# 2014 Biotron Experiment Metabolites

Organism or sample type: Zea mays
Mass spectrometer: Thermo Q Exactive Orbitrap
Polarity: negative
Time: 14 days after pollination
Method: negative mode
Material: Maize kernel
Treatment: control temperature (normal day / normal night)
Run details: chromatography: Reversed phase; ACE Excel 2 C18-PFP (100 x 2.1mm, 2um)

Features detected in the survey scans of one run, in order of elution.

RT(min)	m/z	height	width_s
1.79	241.012	1.0e5	8
1.79	316.948	9.7e4	18
1.79	196.941	7.9e4	26
1.79	404.015	7.4e4	9
1.79	715.100	6.1e4	7
1.79	144.942	5.2e4	22
1.79	466.016	5.0e4	7
1.79	453.989	4.4e4	6
1.79	156.975	4.8e5	29
1.79	436.051	2.6e5	10
1.79	476.013	1.1e5	10
1.79	312.942	9.5e4	30
1.79	188.913	8.5e4	22
1.79	306.926	8.4e4	35
1.79	197.940	7.8e4	21
1.79	104.954	7.5e4	20
1.79	196.921	6.6e4	12
1.79	240.928	6.6e4	12
1.79	224.963	6.3e4	21
1.79	470.152	4.2e4	5
1.80	146.939	3.6e5	30
1.80	152.978	2.5e5	28
1.80	458.032	1.8e5	8
1.80	504.012	5.9e4	8
1.80	319.028	5.4e4	7
1.80	544.000	5.4e4	6
1.81	196.022	3.2e5	6
1.81	218.946	1.1e5	24
1.81	258.916	1.0e5	26
1.81	232.944	9.2e4	23
1.81	264.010	6.2e4	6
1.81	186.965	5.7e4	31
1.81	262.935	5.6e4	20
1.81	178.958	5.4e4	22
1.81	436.027	4.9e4	10
1.81	308.098	4.8e4	4
1.81	257.993	4.8e4	5
1.81	198.918	4.6e4	26
1.81	159.030	4.5e5	10
1.81	178.977	9.8e4	29
1.81	84.990	8.4e4	23
1.81	444.034	7.0e4	10
1.81	326.903	5.6e4	21
1.82	127.004	5.9e4	9
1.82	172.940	4.4e4	22
1.83	203.020	5.5e4	6
1.83	231.931	5.8e4	31
1.84	75.008	1.8e5	2
1.84	544.889	4.8e4	26
1.84	318.829	5.3e4	31
1.85	582.047	1.0e5	4
1.85	542.067	7.4e4	5
1.85	370.958	5.3e4	7
1.85	708.108	4.7e4	21
1.86	560.064	4.6e5	6
1.86	190.948	2.0e5	2
1.86	520.084	1.5e5	9
1.86	312.926	1.5e5	25
1.87	774.072	7.3e4	5
1.87	464.957	5.0e4	2
1.87	246.017	4.5e4	6
1.87	75.008	2.2e5	4
1.87	191.092	2.0e5	3
1.87	561.068	8.5e4	6
1.87	165.040	5.7e4	2
1.87	358.949	5.1e4	3
1.88	260.010	1.9e5	19
1.88	190.963	1.3e5	3
1.88	555.116	5.4e4	5
1.88	103.040	5.2e4	9
1.88	505.989	2.6e5	73
1.88	248.978	2.3e5	23
1.88	752.092	9.6e4	5
1.88	296.962	5.2e4	8
1.89	190.950	3.4e5	4
1.89	101.024	2.5e5	4
1.89	85.029	1.7e5	3
1.89	127.004	6.1e4	4
1.91	506.991	4.9e4	1
1.91	734.094	4.7e4	4
1.91	129.039	1.2e5	15
1.91	154.999	8.5e4	15
1.91	137.024	4.8e4	5
1.92	89.024	4.6e5	6
1.92	191.089	3.2e5	5
1.92	515.056	1.4e5	13
1.92	259.022	5.6e4	2
1.92	332.950	4.7e4	12
1.92	189.041	4.2e4	4
1.93	167.021	4.0e5	8
1.93	342.043	1.1e5	10
1.93	139.004	8.5e4	8
1.93	190.748	5.6e4	5
1.93	101.024	2.6e5	2
1.94	450.967	4.8e4	2
1.94	250.951	4.5e4	11
1.94	290.944	2.8e5	19
1.94	250.975	7.4e4	9
1.94	642.021	6.4e4	10
1.94	186.934	4.5e4	3
